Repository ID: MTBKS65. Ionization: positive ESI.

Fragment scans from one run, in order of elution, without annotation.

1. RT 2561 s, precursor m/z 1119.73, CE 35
602.38 (18), 609.38 (21), 781.32 (39), 833.35 (27), 962.81 (22), 988.62 (38), 1008.71 (100), 1030.48 (26), 1060.67 (31), 1091.50 (66)

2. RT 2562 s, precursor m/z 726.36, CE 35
308.01 (10), 458.25 (12), 585.44 (9), 608.31 (48), 609.42 (100), 627.32 (10), 679.24 (10), 680.57 (14), 685.65 (12), 708.23 (12)

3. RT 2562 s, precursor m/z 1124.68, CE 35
994.61 (9), 995.63 (6), 1037.64 (3), 1038.58 (3), 1065.71 (100), 1066.65 (95), 1095.53 (3), 1096.57 (3), 1105.69 (25), 1106.65 (23)

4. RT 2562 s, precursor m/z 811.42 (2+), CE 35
666.56 (11), 680.06 (65), 680.98 (13), 722.39 (12), 736.29 (73), 737.06 (100), 788.11 (25), 793.46 (14), 1164.53 (22), 1165.58 (16)

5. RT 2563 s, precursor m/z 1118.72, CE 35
588.31 (100), 633.70 (17), 666.31 (27), 835.13 (41), 962.99 (35), 1100.68 (21), 1101.78 (26)

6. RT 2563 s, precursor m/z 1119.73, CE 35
714.44 (90), 876.71 (25), 890.65 (56), 972.89 (26), 990.66 (100), 1008.09 (31), 1008.94 (32), 1091.75 (65), 1101.38 (96), 1102.10 (44)

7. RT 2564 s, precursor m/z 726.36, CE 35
417.58 (8), 426.27 (8), 563.05 (8), 564.20 (9), 608.57 (77), 609.36 (100), 645.54 (9), 669.80 (12), 685.11 (9), 707.58 (21)

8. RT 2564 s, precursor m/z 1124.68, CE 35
994.53 (7), 995.59 (7), 1037.60 (4), 1038.71 (4), 1065.59 (100), 1066.60 (98), 1095.68 (4), 1096.66 (4), 1105.67 (21), 1106.64 (24)

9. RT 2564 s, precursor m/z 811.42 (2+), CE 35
666.12 (12), 680.11 (43), 680.92 (15), 722.72 (12), 736.68 (100), 737.56 (27), 788.55 (18), 1164.54 (9), 1165.53 (16), 1222.57 (8)

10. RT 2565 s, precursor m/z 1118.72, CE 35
748.58 (61), 792.54 (32), 835.70 (27), 851.50 (27), 1001.19 (64), 1007.38 (40), 1071.46 (58), 1074.62 (50), 1075.68 (74), 1091.65 (100)

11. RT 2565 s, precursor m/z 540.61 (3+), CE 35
283.26 (35), 327.18 (100), 342.49 (42), 358.47 (37), 408.01 (36), 482.29 (28), 505.87 (90), 512.35 (26), 522.61 (26), 736.44 (78)

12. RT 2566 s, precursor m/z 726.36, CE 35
469.22 (11), 534.74 (7), 584.44 (6), 608.33 (40), 609.26 (100), 611.22 (8), 628.30 (8), 637.23 (13), 651.80 (8), 694.46 (8)

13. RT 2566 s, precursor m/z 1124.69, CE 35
994.60 (7), 995.63 (5), 1037.65 (3), 1038.77 (3), 1065.65 (100), 1066.62 (84), 1095.59 (3), 1096.73 (3), 1105.69 (24), 1106.65 (21)

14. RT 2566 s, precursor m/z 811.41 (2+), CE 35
666.21 (14), 679.89 (31), 680.59 (39), 722.75 (15), 736.27 (54), 737.03 (100), 788.14 (21), 789.08 (10), 1164.54 (20), 1165.60 (18)

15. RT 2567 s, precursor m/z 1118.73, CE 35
776.09 (15), 877.55 (100), 889.58 (31), 910.65 (77), 1070.13 (28), 1091.61 (44), 1100.83 (27)

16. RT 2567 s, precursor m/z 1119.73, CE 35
370.90 (67), 422.24 (65), 459.47 (64), 623.60 (44), 652.68 (95), 783.39 (100), 806.10 (79), 890.46 (69), 920.47 (69), 942.36 (66)

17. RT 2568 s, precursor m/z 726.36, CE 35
542.64 (12), 555.53 (12), 608.55 (58), 609.26 (100), 679.33 (10), 684.77 (8), 685.40 (12), 694.28 (11), 698.51 (17), 707.92 (47)

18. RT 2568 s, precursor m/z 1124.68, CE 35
994.61 (5), 995.60 (6), 1037.66 (3), 1038.66 (3), 1065.69 (69), 1066.65 (100), 1095.68 (3), 1096.70 (3), 1105.63 (15), 1106.62 (28)

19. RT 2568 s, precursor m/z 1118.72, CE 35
477.29 (26), 661.66 (100), 719.68 (24), 877.32 (39), 910.54 (48), 936.78 (30), 937.77 (44), 988.28 (25), 1008.77 (25), 1089.98 (30)

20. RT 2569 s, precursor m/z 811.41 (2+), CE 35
666.66 (7), 680.07 (42), 681.01 (11), 722.64 (10), 736.63 (100), 737.51 (14), 788.14 (16), 789.07 (6), 1164.57 (14), 1165.62 (11)

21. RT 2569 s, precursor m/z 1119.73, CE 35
625.51 (97), 641.21 (46), 680.75 (68), 896.27 (96), 948.78 (89), 978.37 (68), 992.06 (100), 1033.69 (52), 1037.76 (55), 1091.66 (82)

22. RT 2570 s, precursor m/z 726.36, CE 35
377.56 (7), 396.66 (8), 514.38 (4), 608.27 (81), 609.25 (100), 627.58 (6), 655.31 (4), 666.45 (4), 685.52 (6), 708.58 (29)

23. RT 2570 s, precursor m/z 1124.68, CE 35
994.60 (6), 995.67 (6), 1037.74 (2), 1038.63 (4), 1065.67 (82), 1066.66 (100), 1095.55 (3), 1096.68 (4), 1105.69 (18), 1106.71 (24)

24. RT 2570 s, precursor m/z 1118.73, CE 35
668.49 (7), 829.56 (10), 1082.16 (100), 1082.79 (27), 1101.14 (26)

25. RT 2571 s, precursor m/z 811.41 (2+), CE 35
666.17 (13), 680.19 (49), 680.99 (14), 722.77 (16), 736.28 (31), 737.00 (100), 788.23 (27), 793.59 (14), 1164.57 (10), 1165.55 (16)

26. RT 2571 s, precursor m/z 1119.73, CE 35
555.49 (37), 799.39 (34), 810.81 (64), 860.43 (36), 995.94 (40), 1005.29 (33), 1005.93 (27), 1009.29 (30), 1009.98 (31), 1091.62 (100)

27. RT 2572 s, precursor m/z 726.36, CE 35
245.33 (7), 597.96 (8), 608.42 (100), 609.32 (72), 612.87 (7), 667.67 (9), 685.51 (21), 705.45 (12), 707.48 (15), 708.45 (15)

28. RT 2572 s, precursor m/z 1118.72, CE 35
313.71 (17), 348.12 (15), 626.40 (44), 850.67 (47), 895.70 (95), 920.55 (54), 946.82 (80), 1022.34 (58), 1033.85 (100)

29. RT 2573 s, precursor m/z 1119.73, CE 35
487.23 (39), 777.50 (73), 877.71 (27), 910.79 (64), 915.39 (49), 994.37 (41), 1008.65 (100), 1075.44 (27), 1091.26 (46), 1091.88 (64)

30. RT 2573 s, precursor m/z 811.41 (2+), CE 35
666.42 (19), 679.93 (25), 680.55 (52), 722.81 (16), 736.69 (100), 737.53 (32), 788.24 (18), 1066.60 (9), 1164.57 (12), 1165.60 (15)

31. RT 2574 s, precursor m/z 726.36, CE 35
464.73 (6), 521.54 (9), 554.15 (9), 608.21 (59), 609.28 (100), 673.56 (7), 680.78 (6), 694.57 (12), 707.28 (14), 708.45 (19)

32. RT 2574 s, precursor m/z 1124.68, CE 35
863.52 (2), 994.55 (4), 995.68 (8), 1037.61 (3), 1038.66 (4), 1065.66 (48), 1066.61 (100), 1096.69 (3), 1105.73 (12), 1106.68 (25)

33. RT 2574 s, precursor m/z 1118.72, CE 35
371.36 (96), 601.87 (36), 664.54 (47), 723.40 (100), 736.59 (27), 763.57 (51), 962.62 (71), 980.67 (43), 1089.48 (65), 1100.17 (45)

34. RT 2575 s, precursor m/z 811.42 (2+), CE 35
666.10 (17), 679.77 (32), 680.46 (50), 722.64 (18), 736.30 (74), 737.04 (100), 788.15 (26), 793.58 (12), 1164.55 (23), 1165.56 (17)

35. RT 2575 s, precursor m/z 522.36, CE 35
184.10 (38), 504.40 (100)

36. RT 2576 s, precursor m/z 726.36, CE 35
424.58 (15), 473.44 (7), 513.57 (13), 532.40 (19), 591.49 (12), 608.65 (30), 609.35 (100), 628.33 (9), 708.19 (8), 719.72 (24)

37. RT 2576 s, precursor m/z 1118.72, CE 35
486.73 (30), 552.34 (24), 763.58 (24), 820.29 (27), 907.51 (33), 949.55 (31), 981.81 (49), 1089.96 (44), 1092.35 (100), 1099.81 (79)

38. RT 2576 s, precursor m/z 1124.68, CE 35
994.57 (7), 995.64 (6), 1037.66 (3), 1038.71 (4), 1065.63 (100), 1066.65 (93), 1095.68 (4), 1096.60 (3), 1105.65 (22), 1106.64 (23)

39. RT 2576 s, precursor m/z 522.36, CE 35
184.05 (37), 504.38 (100)

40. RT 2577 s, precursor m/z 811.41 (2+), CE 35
665.98 (13), 679.83 (42), 680.52 (49), 722.76 (23), 736.35 (78), 737.01 (100), 788.17 (30), 793.21 (10), 1164.53 (22), 1165.53 (17)

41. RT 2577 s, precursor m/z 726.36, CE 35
297.74 (11), 526.66 (14), 606.26 (10), 608.50 (63), 609.37 (100), 667.70 (11), 669.04 (11), 681.46 (12), 682.15 (10), 686.76 (14)

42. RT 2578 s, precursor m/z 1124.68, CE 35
863.46 (3), 994.58 (8), 995.69 (6), 1037.66 (4), 1038.64 (3), 1065.61 (100), 1066.62 (96), 1095.71 (4), 1105.68 (20), 1106.64 (25)

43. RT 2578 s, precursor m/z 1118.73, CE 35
627.44 (25), 654.28 (33), 722.60 (80), 725.52 (53), 768.78 (100), 794.56 (56), 944.31 (14), 1059.07 (54), 1073.82 (100)

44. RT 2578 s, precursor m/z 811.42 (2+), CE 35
666.20 (13), 679.85 (15), 680.48 (49), 723.08 (13), 736.67 (100), 737.58 (25), 788.69 (17), 793.83 (9), 1164.53 (11), 1165.58 (13)

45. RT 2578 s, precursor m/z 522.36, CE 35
184.11 (36), 504.48 (100)

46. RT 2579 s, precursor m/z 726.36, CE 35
608.29 (49), 609.24 (100), 628.33 (10), 639.65 (8), 651.27 (6), 661.81 (9), 685.33 (9), 703.13 (18), 707.49 (13), 708.39 (6)

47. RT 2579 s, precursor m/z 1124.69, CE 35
994.66 (8), 995.67 (6), 1037.70 (3), 1038.68 (4), 1065.68 (100), 1066.63 (90), 1095.60 (4), 1096.66 (3), 1105.61 (22), 1106.61 (21)

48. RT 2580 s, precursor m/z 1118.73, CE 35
604.32 (31), 840.21 (37), 877.55 (34), 892.46 (47), 954.25 (42), 962.44 (30), 1031.89 (100), 1071.53 (42), 1091.75 (36), 1101.53 (35)

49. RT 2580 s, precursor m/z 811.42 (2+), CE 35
666.10 (12), 679.93 (26), 680.56 (30), 722.77 (12), 736.64 (100), 737.46 (21), 787.85 (10), 788.59 (15), 1164.50 (15), 1165.53 (12)

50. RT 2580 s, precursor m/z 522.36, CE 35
184.11 (39), 504.38 (100)

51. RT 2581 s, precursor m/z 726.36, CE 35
319.45 (15), 397.11 (17), 511.83 (20), 527.96 (22), 560.41 (16), 604.34 (25), 608.26 (82), 609.31 (100), 627.40 (29), 628.42 (28)

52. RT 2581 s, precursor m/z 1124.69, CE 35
994.66 (8), 995.62 (6), 1037.64 (4), 1038.75 (3), 1065.66 (100), 1066.65 (93), 1095.64 (4), 1096.71 (4), 1105.69 (24), 1106.62 (26)

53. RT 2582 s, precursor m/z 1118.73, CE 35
562.28 (92), 651.13 (67), 680.64 (48), 701.32 (37), 843.65 (96), 913.06 (66), 981.82 (97), 990.70 (100), 1007.65 (58), 1075.87 (84)

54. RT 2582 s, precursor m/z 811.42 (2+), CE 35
666.09 (11), 680.08 (45), 722.63 (10), 736.61 (100), 737.48 (12), 787.86 (11), 788.59 (10), 793.24 (7), 1164.57 (15), 1165.60 (10)

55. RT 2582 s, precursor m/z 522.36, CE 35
184.12 (32), 504.35 (100)

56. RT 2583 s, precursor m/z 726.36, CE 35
206.49 (11), 293.96 (6), 607.20 (13), 608.21 (42), 609.30 (100), 610.46 (6), 635.16 (8), 685.46 (12), 707.64 (12), 708.50 (9)

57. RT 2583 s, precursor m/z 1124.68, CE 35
994.51 (7), 995.57 (7), 1037.62 (3), 1038.60 (3), 1065.68 (92), 1066.66 (100), 1095.60 (3), 1096.64 (4), 1105.63 (20), 1106.63 (24)

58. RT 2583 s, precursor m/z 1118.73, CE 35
441.25 (22), 485.51 (29), 520.16 (26), 626.42 (21), 666.29 (30), 795.58 (32), 806.61 (68), 948.31 (51), 1074.78 (100), 1075.73 (27)

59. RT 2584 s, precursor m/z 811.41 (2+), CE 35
666.60 (13), 680.17 (57), 681.01 (13), 722.79 (21), 736.74 (100), 737.50 (41), 788.30 (18), 789.04 (7), 1164.57 (14), 1165.60 (19)

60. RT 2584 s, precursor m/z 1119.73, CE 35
472.69 (40), 534.71 (30), 761.26 (28), 830.02 (100), 863.73 (26), 948.37 (38), 961.48 (30), 976.42 (30), 1091.63 (47), 1093.12 (29)

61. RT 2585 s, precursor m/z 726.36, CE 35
289.22 (7), 368.74 (7), 403.13 (5), 431.12 (7), 527.85 (8), 608.27 (90), 609.31 (100), 685.51 (25), 692.25 (8), 707.89 (27)

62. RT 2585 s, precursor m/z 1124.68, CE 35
994.57 (9), 995.70 (6), 1037.68 (3), 1038.72 (5), 1065.68 (100), 1066.65 (92), 1095.58 (4), 1096.65 (3), 1105.64 (23), 1106.64 (22)

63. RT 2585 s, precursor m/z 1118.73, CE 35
647.13 (74), 890.56 (100), 894.63 (41), 1008.47 (80), 1083.27 (41)

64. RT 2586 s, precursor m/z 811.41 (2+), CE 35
666.12 (15), 680.12 (48), 681.03 (7), 722.69 (11), 736.62 (100), 737.45 (21), 787.89 (11), 788.59 (12), 1164.56 (15), 1165.57 (11)

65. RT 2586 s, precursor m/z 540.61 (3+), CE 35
264.23 (51), 395.34 (94), 407.27 (52), 429.59 (60), 464.55 (49), 484.57 (45), 495.02 (46), 522.80 (100), 523.51 (42), 736.13 (70)

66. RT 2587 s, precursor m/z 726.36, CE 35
422.08 (9), 469.19 (8), 521.41 (20), 563.25 (13), 564.44 (10), 608.19 (85), 609.49 (100), 707.57 (20), 708.50 (33), 711.55 (11)

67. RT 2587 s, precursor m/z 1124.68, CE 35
994.57 (8), 995.61 (6), 1037.65 (3), 1038.65 (3), 1065.68 (100), 1066.63 (81), 1095.62 (4), 1096.64 (3), 1105.63 (22), 1106.61 (20)

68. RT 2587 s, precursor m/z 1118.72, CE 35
602.56 (6), 649.56 (9), 722.51 (14), 763.52 (28), 827.35 (19), 960.50 (17), 1062.02 (15), 1091.36 (7), 1091.97 (100), 1100.59 (39)

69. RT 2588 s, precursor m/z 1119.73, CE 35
345.68 (18), 765.16 (16), 864.42 (17), 913.53 (15), 959.15 (11), 1008.69 (100), 1009.60 (11), 1075.86 (19), 1091.36 (36), 1101.76 (40)

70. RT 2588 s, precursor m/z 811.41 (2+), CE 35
666.15 (12), 680.14 (51), 681.11 (8), 722.68 (15), 736.65 (100), 737.46 (25), 788.53 (15), 793.66 (9), 1164.53 (15), 1165.55 (15)

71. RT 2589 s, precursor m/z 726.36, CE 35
206.22 (16), 343.09 (6), 375.34 (9), 594.73 (10), 608.37 (90), 609.43 (100), 620.62 (6), 627.36 (8), 628.69 (12), 708.58 (14)

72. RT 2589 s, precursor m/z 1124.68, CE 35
994.71 (6), 995.70 (5), 1037.62 (3), 1038.63 (4), 1065.66 (70), 1066.60 (100), 1095.68 (3), 1096.78 (4), 1105.70 (16), 1106.67 (26)

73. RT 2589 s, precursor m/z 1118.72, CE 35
718.74 (48), 776.04 (39), 835.62 (38), 844.58 (100), 1005.65 (53), 1013.49 (57), 1075.97 (55), 1087.27 (50), 1091.59 (85), 1101.77 (23)

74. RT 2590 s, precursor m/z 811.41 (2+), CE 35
666.08 (15), 680.09 (42), 680.95 (9), 722.65 (12), 736.60 (100), 737.49 (25), 788.13 (24), 793.30 (7), 1164.47 (15), 1165.57 (13)

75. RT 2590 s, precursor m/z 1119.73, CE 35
588.28 (70), 735.78 (69), 880.00 (53), 892.34 (75), 944.50 (41), 962.36 (95), 1034.06 (58), 1075.97 (63), 1088.42 (100), 1091.65 (77)

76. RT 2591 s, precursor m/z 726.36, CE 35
295.66 (4), 431.06 (7), 475.13 (4), 555.20 (4), 558.31 (11), 608.38 (15), 609.34 (100), 627.55 (4), 691.36 (5), 708.29 (6)

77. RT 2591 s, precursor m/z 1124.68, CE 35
899.61 (2), 994.63 (6), 995.73 (6), 1037.72 (3), 1038.66 (3), 1065.67 (78), 1066.62 (100), 1096.64 (4), 1105.64 (15), 1106.66 (24)

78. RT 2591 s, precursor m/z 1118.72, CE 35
588.70 (39), 667.25 (67), 779.36 (62), 845.86 (35), 931.46 (38), 963.61 (79), 965.70 (41), 1000.73 (69), 1054.55 (46), 1091.48 (100)

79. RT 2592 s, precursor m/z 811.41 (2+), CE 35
666.59 (8), 680.12 (50), 681.06 (7), 722.98 (9), 736.61 (100), 737.45 (18), 788.16 (15), 1164.54 (14), 1165.63 (11), 1221.63 (6)

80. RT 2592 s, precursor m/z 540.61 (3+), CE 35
327.39 (73), 363.14 (73), 411.39 (63), 441.39 (80), 497.16 (63), 505.83 (100), 513.58 (64), 522.09 (65), 523.48 (95), 672.35 (89)

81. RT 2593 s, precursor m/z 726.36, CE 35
424.74 (11), 563.93 (8), 595.34 (20), 608.35 (61), 609.32 (100), 614.25 (14), 626.48 (36), 657.47 (14), 672.23 (12), 684.46 (10)

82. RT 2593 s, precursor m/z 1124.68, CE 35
994.60 (8), 995.70 (6), 1037.64 (3), 1038.74 (3), 1065.70 (100), 1066.65 (85), 1095.67 (3), 1096.72 (3), 1105.63 (21), 1106.62 (22)

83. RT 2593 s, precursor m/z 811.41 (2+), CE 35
666.15 (13), 679.79 (20), 680.48 (42), 722.69 (15), 736.63 (100), 737.44 (40), 787.80 (7), 788.55 (20), 1164.55 (16), 1165.55 (14)

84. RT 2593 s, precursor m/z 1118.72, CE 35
603.10 (32), 622.92 (15), 638.32 (99), 647.35 (15), 811.67 (100), 957.46 (34), 975.57 (26), 1006.76 (15), 1008.73 (57), 1091.55 (30)

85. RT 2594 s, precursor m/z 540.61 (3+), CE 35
327.27 (4), 474.52 (3), 491.58 (8), 498.27 (6), 506.09 (3), 510.05 (8), 522.89 (3), 524.83 (5), 680.26 (5), 736.74 (100)

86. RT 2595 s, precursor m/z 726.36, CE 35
224.01 (9), 359.40 (11), 429.14 (9), 470.51 (11), 608.23 (92), 609.35 (100), 613.39 (13), 628.13 (12), 644.54 (9), 685.24 (12)

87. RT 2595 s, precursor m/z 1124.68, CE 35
994.57 (6), 995.66 (7), 1037.63 (2), 1038.64 (4), 1065.70 (69), 1066.66 (100), 1095.68 (2), 1096.68 (3), 1105.65 (14), 1106.66 (27)

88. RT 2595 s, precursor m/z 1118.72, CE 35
536.02 (56), 602.20 (57), 668.30 (48), 866.46 (100), 881.40 (64), 940.64 (57), 1089.67 (65), 1112.27 (69)

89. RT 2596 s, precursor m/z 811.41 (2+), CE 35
666.20 (12), 680.17 (49), 680.90 (9), 723.11 (13), 736.69 (100), 737.49 (29), 788.22 (15), 793.63 (9), 1164.63 (12), 1165.56 (17)

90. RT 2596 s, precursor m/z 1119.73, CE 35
765.57 (32), 779.03 (54), 833.59 (55), 890.53 (48), 910.62 (32), 957.20 (27), 1047.79 (37), 1075.92 (26), 1087.51 (59), 1091.57 (100)

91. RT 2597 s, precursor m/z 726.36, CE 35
249.39 (7), 467.64 (11), 608.30 (100), 609.32 (96), 627.48 (16), 628.61 (16), 666.31 (7), 670.86 (11), 683.00 (8), 707.41 (29)

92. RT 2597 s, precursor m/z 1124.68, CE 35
994.58 (7), 995.69 (6), 1037.66 (3), 1038.63 (3), 1065.66 (90), 1066.62 (100), 1095.67 (3), 1096.66 (3), 1105.67 (20), 1106.66 (25)

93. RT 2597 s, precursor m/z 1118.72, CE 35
513.64 (67), 834.97 (42), 839.45 (60), 877.33 (87), 897.31 (99), 990.62 (69), 1073.88 (100), 1075.64 (73), 1091.51 (100), 1101.38 (81)

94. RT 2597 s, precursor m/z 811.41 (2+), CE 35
665.81 (7), 666.42 (8), 679.89 (23), 680.53 (36), 723.26 (12), 736.61 (100), 737.45 (26), 788.20 (21), 1164.55 (16), 1165.57 (12)

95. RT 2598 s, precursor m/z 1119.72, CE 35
763.55 (100), 774.09 (68), 829.44 (78), 865.74 (72), 877.41 (85), 949.66 (52), 956.63 (56), 1008.19 (50), 1091.69 (91), 1101.32 (52)

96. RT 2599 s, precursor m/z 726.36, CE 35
540.51 (8), 551.49 (5), 594.45 (9), 608.32 (100), 609.37 (60), 623.62 (6), 675.42 (11), 680.92 (7), 708.51 (14), 711.20 (5)

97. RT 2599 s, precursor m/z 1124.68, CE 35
994.58 (5), 995.63 (7), 1037.72 (4), 1038.68 (4), 1065.72 (86), 1066.63 (100), 1095.58 (3), 1096.65 (4), 1105.62 (19), 1106.61 (26)

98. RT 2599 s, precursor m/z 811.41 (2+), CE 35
666.50 (11), 680.11 (56), 681.00 (11), 723.12 (11), 736.66 (100), 737.46 (26), 788.15 (21), 1065.49 (10), 1164.50 (14), 1165.52 (12)

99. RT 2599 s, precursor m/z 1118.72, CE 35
569.51 (23), 654.39 (37), 799.50 (32), 833.24 (25), 907.13 (18), 919.41 (19), 974.18 (50), 1037.98 (100), 1060.62 (26), 1091.81 (30)

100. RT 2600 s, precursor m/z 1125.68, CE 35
995.70 (5), 996.62 (8), 1038.65 (3), 1065.88 (8), 1066.81 (79), 1067.67 (100), 1096.93 (3), 1097.69 (3), 1106.64 (14), 1107.65 (31)
